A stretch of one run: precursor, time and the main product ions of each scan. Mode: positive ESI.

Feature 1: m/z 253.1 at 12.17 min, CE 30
222.7 999
84.7 285
165.6 268
112.8 266
139.4 263
82.2 262
241.8 251
70.9 245
107.4 243
118.4 239
201.5 231
65.6 230
172.0 230
138.2 228
142.1 227
77.8 225
133.0 219
50.4 215
112.8 207
140.2 207
58.2 207

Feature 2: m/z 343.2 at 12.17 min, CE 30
301.5 999
301.5 761
62.9 511
159.1 493
77.3 484
62.5 473
301.4 458
60.6 452
62.8 443
60.7 439
68.1 436
61.2 429
124.2 414
50.3 409
104.9 404
61.2 402
62.6 401
51.6 397
58.3 378
62.8 373

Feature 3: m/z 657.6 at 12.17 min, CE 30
301.5 999
62.9 380
161.4 336
199.0 335
426.5 321
138.9 320
223.5 313
90.0 309
353.1 308
76.9 307
136.9 303
65.4 300
88.4 293
604.1 291
88.4 291
155.5 289
410.3 286
112.8 286
238.5 275
97.1 266
80.8 260
56.6 234

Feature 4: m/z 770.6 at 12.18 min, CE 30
301.5 999
633.0 425
725.9 386
195.2 358
271.2 340
311.0 330
113.6 324
99.2 324
71.6 314
58.7 310
230.6 308
68.6 308
598.5 306
65.6 303
247.4 302
71.5 285
73.1 266

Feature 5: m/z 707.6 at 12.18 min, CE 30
301.5 999
301.5 844
313.1 528
209.8 510
62.5 509
70.6 503
90.2 498
67.8 486
89.0 486
60.1 483
154.3 473
174.6 473
154.0 468
77.0 449
219.4 448
316.0 435
320.6 434
70.8 431
67.7 429
60.4 426
77.4 417
62.8 412
67.7 411

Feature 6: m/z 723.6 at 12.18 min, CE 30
301.5 999
685.2 483
162.1 470
65.1 440
201.7 436
417.9 396
162.1 393
454.4 389
67.8 387
50.5 384
67.8 380
143.0 375
282.0 368
407.0 366
214.2 365
73.0 364
87.9 360
101.5 355
62.5 349
195.4 341
174.6 328
102.1 307

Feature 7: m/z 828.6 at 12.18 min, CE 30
301.5 999
816.7 631
523.5 611
62.5 603
73.6 580
62.5 570
111.7 535
62.5 533
190.3 526
67.7 523
73.6 514
84.1 513
441.0 508
57.8 497
119.1 497
62.6 491
76.2 486
332.9 482
119.8 449
60.1 442
83.9 438
111.6 428

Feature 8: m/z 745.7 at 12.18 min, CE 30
301.5 999
62.6 415
307.9 393
348.8 385
734.9 354
73.7 347
188.3 347
68.9 346
387.2 343
330.6 331
131.1 329
65.2 322
76.9 322
60.2 322
67.9 316
62.6 312
67.9 309
76.9 307
62.6 304
95.9 303
55.1 295
119.6 291
82.9 290
84.1 282
83.8 274
62.5 270
121.3 270
57.0 252

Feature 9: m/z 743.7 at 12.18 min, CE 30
301.5 999
59.1 863
102.1 539
62.3 495
63.3 479
213.2 469
63.3 463
263.0 461
79.9 460
58.6 443
178.7 440
460.9 439
160.1 438
331.5 435
157.3 435
108.5 434
52.1 424
68.5 411
141.8 410
90.6 407
127.7 402
57.9 365
60.3 361

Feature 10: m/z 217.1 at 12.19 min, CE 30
74.0 999
68.1 991
80.7 929
70.9 888
68.1 855
199.6 802
70.3 786
62.9 772
81.0 755
135.7 751
199.0 740
180.7 720
113.3 707
132.6 680
65.4 674

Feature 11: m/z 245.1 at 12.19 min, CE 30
220.9 999
62.9 142
86.2 137
68.2 127
117.8 126
71.1 123
103.1 122
73.4 119
83.7 118
56.0 116
147.3 114
71.2 111
117.5 111
78.8 108

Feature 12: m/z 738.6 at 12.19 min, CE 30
225.3 999
133.2 665
70.9 648
119.9 646
301.8 639
557.9 623
68.3 602
191.7 592
97.8 582
277.8 578
557.2 578
68.1 569
55.1 559
118.5 528
65.4 513
131.5 512
62.6 504
63.0 490
77.7 484
62.9 474
117.6 462

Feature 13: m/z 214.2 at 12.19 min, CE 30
54.9 999
68.7 938
130.5 919
60.5 869
50.7 856
141.3 835
80.4 805
145.6 783
59.7 771
68.8 759

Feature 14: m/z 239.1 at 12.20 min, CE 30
223.9 999
68.3 470
190.4 440
99.1 440
65.4 380
68.3 370
159.7 369
102.3 366
65.5 362
151.4 359
198.5 356
179.4 354
62.9 344
53.3 339
60.6 332
71.1 327

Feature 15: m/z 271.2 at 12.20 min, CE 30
65.5 999
262.0 987
68.2 986
62.9 939
84.6 934
68.2 920
68.2 917
151.5 889
62.9 881
88.4 881
221.5 878
55.8 877
217.5 841
265.7 831
88.6 810
118.7 800
51.3 796
110.9 780
224.1 778
65.5 733
58.0 710
57.0 703

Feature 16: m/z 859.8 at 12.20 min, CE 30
223.0 999
301.5 274
273.0 262
798.2 243
71.1 243
630.0 229
122.5 228
61.7 219
467.0 219
65.5 217
99.0 216
77.2 212
102.1 206
172.7 204
136.8 203
65.1 197
94.1 193

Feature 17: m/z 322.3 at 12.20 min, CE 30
224.9 999
62.9 392
65.4 375
65.5 374
188.3 367
65.8 362
316.2 355
107.2 341
65.4 340
74.3 335
62.9 331
74.2 326
241.5 316
62.9 316
80.3 315
187.7 314
136.5 306
60.5 306

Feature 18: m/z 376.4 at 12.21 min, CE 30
222.6 999
211.7 237
68.4 226
115.1 218
63.3 217
65.7 214
148.8 213
55.0 198
155.2 198
181.0 198
80.6 196
112.0 195
72.0 191
328.5 189
68.5 187
74.3 186
71.2 185
146.1 184
63.4 183
55.7 171
54.6 169
51.8 159

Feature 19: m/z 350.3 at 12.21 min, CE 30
224.6 999
287.7 570
77.5 525
63.0 521
104.1 515
140.3 511
68.3 506
152.7 478
176.7 476
70.6 466
142.0 460
200.7 459
126.6 455
143.2 451
166.4 442
107.1 430
72.7 425
55.5 418
107.8 417
152.8 416
50.4 414

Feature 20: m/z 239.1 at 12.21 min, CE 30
224.6 999
224.6 750
66.9 650
72.2 645
63.7 620
61.2 616
66.2 607
67.1 592
108.7 582
66.1 574
88.6 571
69.2 563
172.4 556
66.2 529
130.6 525
53.3 518
64.5 498
116.1 486
63.9 480

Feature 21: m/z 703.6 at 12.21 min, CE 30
221.1 999
301.5 216
68.9 162
71.4 150
71.4 146
365.7 142
572.8 142
82.7 141
277.4 136
125.6 133
223.4 130
121.9 130
74.5 129
211.3 127
172.3 126
108.2 126
65.7 126
98.3 124
207.7 124
133.8 123
139.1 120

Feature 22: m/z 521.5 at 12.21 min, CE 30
301.5 999
283.0 381
451.6 373
133.3 325
142.2 299
125.5 297
151.2 287
454.3 284
104.7 283
381.6 278
155.0 265
52.2 263
150.4 249
99.0 249
74.5 238
58.5 237
65.8 236

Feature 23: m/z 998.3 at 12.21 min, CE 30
225.4 999
150.9 600
461.2 592
77.6 591
881.5 576
204.3 540
100.3 522
327.9 518
153.8 502
225.4 490
103.9 477

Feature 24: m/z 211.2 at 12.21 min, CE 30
77.4 999
115.3 978
195.8 816
60.4 809
146.6 808
84.7 800
202.7 792
84.6 783
85.2 777
60.5 772
65.8 767
58.1 760
83.8 741
75.7 736
53.5 735
123.6 726
68.1 724
100.3 704
63.0 687

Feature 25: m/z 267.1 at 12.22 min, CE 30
68.3 999
65.7 984
63.0 939
77.5 860
68.3 765
141.9 759
93.5 742
68.4 737
88.8 727
113.6 719
81.0 717
74.3 709
57.4 699
59.0 675

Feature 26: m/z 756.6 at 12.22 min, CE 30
222.0 999
301.5 357
156.5 261
93.0 250
68.3 245
136.6 242
608.5 240
77.5 237
63.1 229
738.5 226
68.2 223
126.2 222
65.7 221
65.6 208
63.0 208
63.1 207
141.7 205
63.0 205
155.0 203
190.6 202
328.7 200
63.1 199
176.8 198
101.2 197
63.0 197
137.2 195
65.6 182
54.3 176

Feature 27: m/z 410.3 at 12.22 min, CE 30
221.9 999
221.9 982
59.0 399
108.1 398
71.8 393
96.2 390
78.2 387
60.3 383
164.0 375
71.8 369
301.5 366
56.8 366
199.0 365
52.1 351
68.9 350
196.9 345
71.8 340
85.5 339
51.7 333
319.8 330
117.2 326
66.2 326
78.2 325
78.2 308
66.7 301
68.6 298

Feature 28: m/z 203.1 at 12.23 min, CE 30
68.2 999
71.2 952
145.1 908
97.5 879
147.2 877
68.3 863
77.5 837
72.9 836
118.4 822
72.5 811
98.0 808
117.9 804
161.2 795
81.0 792
65.6 786
103.2 727
58.9 726
68.2 714

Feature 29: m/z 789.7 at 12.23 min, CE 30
222.1 999
301.5 387
102.1 347
65.6 299
123.9 282
62.9 280
89.8 274
223.4 271
199.4 268
99.7 264
131.1 257
271.4 251
59.7 242
151.8 236
68.2 234
74.2 230
63.0 230
62.7 227
71.2 205

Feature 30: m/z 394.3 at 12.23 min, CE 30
222.8 999
174.6 290
218.7 253
93.4 248
149.3 247
65.6 234
361.3 231
74.0 227
316.4 225
65.5 216
59.7 215
127.3 214
54.1 211
65.5 208
137.0 208
166.6 207
54.8 202
63.8 200
272.1 194
63.0 190

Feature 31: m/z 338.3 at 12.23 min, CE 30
222.7 999
222.8 595
328.1 400
78.1 350
171.2 320
327.8 314
117.4 310
66.1 308
225.1 298
137.7 296
81.6 294
99.7 292
78.1 290
56.6 287
61.0 283
210.5 279
293.1 272
65.7 267
134.6 263
52.3 263
138.9 256
51.6 251
59.1 244
58.9 243

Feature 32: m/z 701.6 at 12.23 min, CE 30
301.5 999
197.4 396
162.4 370
88.6 367
639.3 366
107.9 362
120.3 354
66.9 354
583.6 352
555.3 352
181.5 347
126.2 330
65.5 328
97.0 327
138.8 314
225.3 309
62.9 303
99.5 303
153.2 303
65.6 297
65.5 293
65.4 292
65.5 292

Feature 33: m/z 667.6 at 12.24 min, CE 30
301.5 999
63.0 488
68.2 452
621.5 407
102.1 404
127.7 401
466.3 400
62.9 399
68.2 394
77.2 382
111.9 380
143.6 375
120.7 374
71.1 371
258.3 370
167.4 368
63.0 358
239.5 357
65.5 355
61.6 350
57.9 349
334.4 347
68.2 346
56.8 341
126.1 330
63.7 325
62.9 321
58.3 313
159.9 309
66.8 305

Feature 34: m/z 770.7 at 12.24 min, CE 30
301.5 999
245.8 436
476.4 417
212.3 379
150.6 375
226.1 369
62.9 363
68.2 362
88.5 360
331.7 351
139.3 346
555.0 343
67.3 342
685.4 340
197.2 336
93.3 326
97.3 324
153.5 324
62.8 324
113.9 323
160.3 320
131.4 316
149.3 314
60.4 308
80.8 308

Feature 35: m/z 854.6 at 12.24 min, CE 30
224.1 999
806.9 374
224.1 367
780.8 342
70.9 339
654.1 325
65.4 323
758.4 322
847.5 321
66.3 316
102.1 310
296.3 295
88.9 295
527.3 290
582.0 288
99.0 280
437.1 276
74.1 270
161.9 263

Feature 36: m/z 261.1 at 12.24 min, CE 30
224.1 999
68.7 451
201.9 373
63.4 368
66.0 341
147.4 337
81.0 324
153.7 323
88.9 321
76.9 320
81.3 317
72.2 313
70.0 312
77.9 311
174.6 308
204.3 307
58.8 304
78.6 302
85.7 277
53.2 273

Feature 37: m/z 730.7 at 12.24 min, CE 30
224.8 999
65.6 779
84.6 719
145.2 702
77.3 671
77.3 640
65.5 639
549.0 625
65.0 606
71.1 594
84.6 593
103.7 589
370.8 574
73.4 572
76.4 571
68.1 565
65.4 559
75.3 555
68.1 546
108.8 544
188.2 526
60.0 483

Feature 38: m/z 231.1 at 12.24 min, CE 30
80.9 999
56.2 958
65.4 909
225.6 904
71.0 899
74.1 868
125.7 851
74.1 843
150.5 834
94.7 771

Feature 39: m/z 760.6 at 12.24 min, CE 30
221.7 999
301.5 239
68.2 204
351.4 202
540.2 187
102.1 176
62.9 173
71.6 173
102.1 173
114.7 168
107.7 167
423.7 167
67.7 166
91.9 165
68.2 164
427.4 164
68.2 163
68.2 163
88.4 163
56.8 162
60.5 158
328.5 154
88.5 148
62.9 143

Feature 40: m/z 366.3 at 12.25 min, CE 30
222.4 999
222.4 459
86.4 264
93.9 248
62.1 246
361.5 245
163.2 244
74.6 244
69.9 235
215.1 229
98.0 226
155.2 220

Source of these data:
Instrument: Thermo Q Exactive HF-X Orbitrap
Preparation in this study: Plasma fractionated by FPLC (Superose 6); lipids extracted with MTBE/methanol/water with SPLASH internal standard; reversed-phase C30 LC-MS, Q Exactive HF-X, polarity switching, 200-1400 m/z.
Run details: method: reversed phase C30, polarity switching; run type: pooled QC; sample source: Plasma VLDL Fraction; chromatography: Reversed phase; Thermo Accucore C30 (150 x 2.1 mm, 2.6 µm); material: Blood (plasma)
Project: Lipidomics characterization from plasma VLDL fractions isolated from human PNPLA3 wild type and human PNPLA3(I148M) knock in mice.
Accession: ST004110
